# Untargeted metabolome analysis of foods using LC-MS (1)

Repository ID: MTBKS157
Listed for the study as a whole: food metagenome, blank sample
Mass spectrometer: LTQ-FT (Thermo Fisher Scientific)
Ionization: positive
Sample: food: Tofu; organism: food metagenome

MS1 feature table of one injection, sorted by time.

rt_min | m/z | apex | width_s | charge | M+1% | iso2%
9.28 | 690.562 | 2.5e4 | 18 | - | - | -
9.34 | 266.014 | 2.8e4 | 9 | - | - | -
9.40 | 552.429 | 3.2e4 | 16 | - | - | -
9.40 | 394.591 | 2.8e4 | 7 | - | - | -
9.49 | 709.903 | 5.0e4 | 13 | - | - | -
9.49 | 552.444 | 4.4e4 | 19 | - | - | -
9.49 | 613.843 | 2.3e4 | 20 | - | - | -
9.53 | 424.957 | 9.6e4 | 14 | - | - | -
9.53 | 502.223 | 2.3e4 | 13 | - | - | -
9.53 | 424.965 | 2.2e4 | 21 | - | - | -
9.56 | 767.897 | 2.5e4 | 14 | - | - | -
9.59 | 667.911 | 2.9e4 | 14 | - | - | -
9.59 | 509.940 | 2.8e4 | 16 | - | - | -
9.59 | 696.405 | 2.7e4 | 17 | - | - | -
9.61 | 789.187 | 9.3e4 | 4 | - | - | -
9.61 | 552.435 | 8.0e4 | 21 | - | - | -
9.61 | 394.601 | 6.9e4 | 8 | - | - | -
9.61 | 460.367 | 5.2e4 | 16 | - | - | -
9.61 | 502.218 | 4.7e4 | 26 | - | - | -
9.61 | 920.713 | 4.7e4 | 17 | - | - | -
9.61 | 730.918 | 3.5e4 | 33 | - | - | -
9.61 | 243.997 | 2.9e4 | 19 | - | - | -
9.61 | 568.430 | 2.5e4 | 19 | - | - | -
9.61 | 682.410 | 2.5e4 | 26 | - | - | -
9.61 | 310.975 | 2.1e4 | 22 | - | - | -
9.63 | 444.468 | 3.2e4 | 15 | - | - | -
9.63 | 554.899 | 2.6e4 | 42 | - | - | -
9.63 | 573.443 | 2.5e4 | 17 | - | - | -
9.63 | 666.913 | 2.4e4 | 12 | - | - | -
9.63 | 638.418 | 2.2e4 | 20 | - | - | -
9.63 | 634.916 | 2.2e4 | 11 | - | - | -
9.66 | 652.914 | 3.6e4 | 19 | - | - | -
9.66 | 754.395 | 3.6e4 | 28 | - | - | -
9.66 | 663.578 | 3.3e4 | 19 | - | - | -
9.66 | 682.241 | 2.3e4 | 8 | - | - | -
9.69 | 632.432 | 3.8e4 | 15 | - | - | -
9.69 | 585.892 | 3.1e4 | 46 | - | - | -
9.69 | 572.446 | 2.9e4 | 12 | - | - | -
9.69 | 852.879 | 2.8e4 | 18 | - | - | -
9.69 | 795.887 | 2.5e4 | 8 | - | - | -
9.69 | 269.010 | 2.2e4 | 30 | - | - | -
9.69 | 673.244 | 2.1e4 | 19 | - | - | -
9.71 | 552.421 | 8.6e4 | 8 | - | - | -
9.71 | 394.592 | 7.8e4 | 20 | - | - | -
9.71 | 460.352 | 5.9e4 | 11 | - | - | -
9.71 | 633.918 | 4.3e4 | 10 | - | - | -
9.71 | 767.892 | 4.3e4 | 22 | - | - | -
9.71 | 551.933 | 3.0e4 | 36 | - | - | -
9.71 | 574.944 | 3.0e4 | 20 | - | - | -
9.71 | 671.911 | 2.5e4 | 19 | - | - | -
9.71 | 750.230 | 2.4e4 | 15 | - | - | -
9.71 | 806.870 | 2.3e4 | 16 | - | - | -
9.71 | 625.420 | 2.1e4 | 21 | - | - | -
9.74 | 711.900 | 8.3e4 | 16 | - | - | -
9.74 | 424.942 | 7.7e4 | 17 | - | - | -
9.74 | 613.689 | 5.2e4 | 44 | - | - | -
9.74 | 696.408 | 4.7e4 | 27 | 2 | 81 | -
9.74 | 634.584 | 4.6e4 | 34 | - | - | -
9.74 | 613.788 | 4.6e4 | 17 | - | - | -
9.74 | 690.506 | 4.5e4 | 13 | - | - | -
9.74 | 572.946 | 4.4e4 | 33 | - | - | -
9.74 | 490.277 | 4.2e4 | 28 | - | - | -
9.74 | 552.409 | 3.7e4 | 5 | - | - | -
9.74 | 724.901 | 3.5e4 | 30 | 2 | 88 | -
9.74 | 654.913 | 2.8e4 | 33 | - | - | -
9.74 | 488.459 | 2.8e4 | 10 | - | - | -
9.74 | 726.899 | 2.6e4 | 15 | - | - | -
9.74 | 826.881 | 2.5e4 | 13 | - | - | -
9.74 | 982.856 | 2.3e4 | 22 | - | - | -
9.74 | 766.893 | 2.2e4 | 14 | 2 | 101 | -
9.74 | 756.860 | 2.2e4 | 19 | - | - | -
9.74 | 687.423 | 2.1e4 | 11 | - | - | -
9.77 | 630.435 | 6.4e4 | 35 | - | - | -
9.77 | 378.996 | 4.9e4 | 31 | - | - | -
9.77 | 566.929 | 4.4e4 | 30 | - | - | -
9.77 | 492.275 | 4.0e4 | 16 | - | - | -
9.77 | 675.923 | 3.6e4 | 31 | 1 | 46 | -
9.77 | 731.915 | 3.6e4 | 24 | - | - | -
9.77 | 625.918 | 3.3e4 | 42 | - | - | -
9.77 | 520.211 | 3.2e4 | 36 | - | - | -
9.77 | 769.393 | 2.5e4 | 13 | - | - | -
9.80 | 739.896 | 5.6e4 | 25 | 2 | 45 | -
9.80 | 738.901 | 4.1e4 | 30 | - | - | -
9.80 | 638.917 | 4.0e4 | 27 | - | - | -
9.80 | 938.864 | 3.5e4 | 14 | - | - | -
9.80 | 854.212 | 3.2e4 | 19 | - | - | -
9.80 | 610.422 | 2.9e4 | 13 | - | - | -
9.80 | 516.228 | 2.9e4 | 24 | - | - | -
9.80 | 538.436 | 2.6e4 | 30 | - | - | -
9.80 | 610.600 | 2.6e4 | 24 | - | - | -
9.80 | 400.938 | 2.6e4 | 39 | - | - | -
9.80 | 782.891 | 2.6e4 | 18 | - | - | -
9.80 | 730.418 | 2.5e4 | 36 | - | - | -
9.80 | 997.855 | 2.2e4 | 21 | - | - | -
9.83 | 483.721 | 6.3e4 | 40 | - | - | -
9.83 | 394.606 | 5.5e4 | 39 | - | - | -
9.83 | 1348.910 | 5.3e4 | 40 | - | - | -
9.83 | 1353.992 | 5.3e4 | 37 | - | - | -
9.83 | 491.608 | 4.9e4 | 27 | - | - | -
9.83 | 510.940 | 4.2e4 | 35 | - | - | -
9.83 | 533.280 | 3.8e4 | 28 | - | - | -
9.83 | 948.861 | 3.4e4 | 14 | - | - | -
9.83 | 451.950 | 3.3e4 | 33 | - | - | -
9.83 | 534.280 | 3.2e4 | 28 | - | - | -
9.83 | 572.272 | 3.1e4 | 12 | - | - | -
9.83 | 687.924 | 2.9e4 | 16 | 2 | 127 | -
9.83 | 482.943 | 2.9e4 | 16 | - | - | -
9.83 | 863.213 | 2.9e4 | 17 | - | - | -
9.83 | 194.059 | 2.8e4 | 37 | - | - | -
9.83 | 719.896 | 2.7e4 | 16 | - | - | -
9.83 | 561.941 | 2.7e4 | 12 | - | - | -
9.83 | 558.264 | 2.7e4 | 13 | - | - | -
9.83 | 556.896 | 2.4e4 | 26 | - | - | -
9.83 | 768.227 | 2.3e4 | 14 | - | - | -
9.86 | 631.934 | 6.6e4 | 31 | 2 | 73 | -
9.86 | 241.998 | 5.2e4 | 22 | - | - | -
9.86 | 652.915 | 4.2e4 | 24 | - | - | -
9.86 | 713.901 | 4.0e4 | 31 | - | - | -
9.86 | 753.896 | 3.9e4 | 32 | 1 | 76 | -
9.86 | 511.937 | 3.7e4 | 19 | - | - | -
9.86 | 672.911 | 3.6e4 | 35 | - | - | -
9.86 | 623.919 | 3.5e4 | 34 | - | - | -
9.86 | 635.583 | 3.3e4 | 19 | - | - | -
9.86 | 710.403 | 3.3e4 | 29 | - | - | -
9.86 | 683.407 | 3.1e4 | 18 | - | - | -
9.86 | 825.551 | 2.9e4 | 15 | 3 | 160 | -
9.86 | 823.886 | 2.9e4 | 26 | - | - | -
9.86 | 265.012 | 2.6e4 | 43 | - | - | -
9.86 | 617.937 | 2.5e4 | 14 | - | - | -
9.89 | 1381.034 | 8.7e4 | 13 | - | - | -
9.89 | 1127.632 | 8.3e4 | 39 | - | - | -
9.89 | 394.596 | 7.7e4 | 28 | - | - | -
9.89 | 1125.867 | 6.7e4 | 40 | - | - | -
9.89 | 653.914 | 5.7e4 | 28 | 2 | 68 | -
9.89 | 351.001 | 5.1e4 | 17 | - | - | -
9.89 | 151.035 | 4.9e4 | 30 | - | - | -
9.89 | 445.466 | 4.9e4 | 25 | - | - | -
9.89 | 518.461 | 4.6e4 | 39 | - | - | -
9.89 | 562.510 | 4.5e4 | 37 | - | - | -
9.89 | 611.601 | 4.3e4 | 38 | - | - | -
9.89 | 797.888 | 4.3e4 | 25 | 1 | 46 | -
9.89 | 840.138 | 4.1e4 | 42 | - | - | -
9.89 | 517.342 | 3.8e4 | 39 | - | - | -
9.89 | 710.237 | 3.8e4 | 22 | 3 | 102 | -
9.89 | 748.230 | 3.7e4 | 9 | - | - | -
9.89 | 777.225 | 3.4e4 | 25 | - | - | -
9.89 | 681.909 | 3.4e4 | 39 | - | - | -
9.89 | 725.899 | 3.3e4 | 29 | - | - | -
9.89 | 882.874 | 3.2e4 | 27 | - | - | -
9.89 | 781.393 | 3.1e4 | 17 | 2 | 133 | -
9.89 | 768.392 | 2.8e4 | 34 | - | - | -
9.89 | 640.917 | 2.8e4 | 15 | - | - | -
9.89 | 388.977 | 2.7e4 | 22 | - | - | -
9.89 | 616.438 | 2.2e4 | 17 | - | - | -
9.92 | 1120.604 | 1.1e5 | 41 | - | - | -
9.92 | 789.203 | 1.1e5 | 9 | - | - | -
9.92 | 561.193 | 9.3e4 | 39 | - | - | -
9.92 | 560.319 | 9.1e4 | 39 | - | - | -
9.92 | 516.970 | 9.0e4 | 38 | - | - | -
9.92 | 394.611 | 7.8e4 | 13 | - | - | -
9.92 | 424.965 | 6.8e4 | 13 | - | - | -
9.92 | 847.065 | 6.7e4 | 44 | - | - | -
9.92 | 502.226 | 5.7e4 | 17 | - | - | -
9.92 | 309.974 | 5.6e4 | 20 | - | - | -
9.92 | 518.835 | 5.1e4 | 44 | - | - | -
9.92 | 841.121 | 5.0e4 | 35 | - | - | -
9.92 | 634.251 | 4.6e4 | 16 | - | - | -
9.92 | 482.423 | 4.5e4 | 12 | - | - | -
9.92 | 509.940 | 4.5e4 | 27 | - | - | -
9.92 | 688.924 | 4.2e4 | 25 | - | - | -
9.92 | 696.907 | 4.1e4 | 17 | 2 | 114 | -
9.92 | 667.412 | 4.0e4 | 25 | - | - | -
9.92 | 596.924 | 3.9e4 | 35 | - | - | -
9.92 | 520.337 | 3.9e4 | 40 | - | - | -
9.92 | 629.436 | 3.9e4 | 32 | - | - | -
9.92 | 674.427 | 3.6e4 | 31 | - | - | -
9.92 | 638.928 | 3.5e4 | 20 | - | - | -
9.92 | 559.882 | 3.4e4 | 41 | - | - | -
9.92 | 739.399 | 3.3e4 | 28 | - | - | -
9.92 | 503.456 | 3.2e4 | 14 | - | - | -
9.92 | 844.082 | 3.1e4 | 43 | - | - | -
9.92 | 449.940 | 3.0e4 | 43 | - | - | -
9.92 | 745.535 | 3.0e4 | 41 | - | - | -
9.92 | 787.555 | 2.8e4 | 18 | - | - | -
9.92 | 448.257 | 2.7e4 | 46 | - | - | -
9.92 | 711.235 | 2.4e4 | 27 | - | - | -
9.92 | 629.597 | 2.4e4 | 14 | - | - | -
9.95 | 197.041 | 9.8e4 | 42 | - | - | -
9.95 | 630.936 | 9.7e4 | 28 | - | - | -
9.95 | 711.904 | 8.9e4 | 31 | - | - | -
9.95 | 573.945 | 6.5e4 | 27 | - | - | -
9.95 | 490.610 | 4.7e4 | 27 | 3 | 132 | -
9.95 | 1343.870 | 4.6e4 | 38 | - | - | -
9.95 | 502.209 | 4.6e4 | 20 | - | - | -
9.95 | 796.891 | 4.3e4 | 25 | - | - | -
9.95 | 786.888 | 4.1e4 | 22 | - | - | -
9.95 | 731.415 | 4.1e4 | 27 | - | - | -
9.95 | 518.088 | 4.0e4 | 33 | - | - | -
9.95 | 795.891 | 4.0e4 | 10 | - | - | -
9.95 | 610.889 | 3.8e4 | 31 | - | - | -
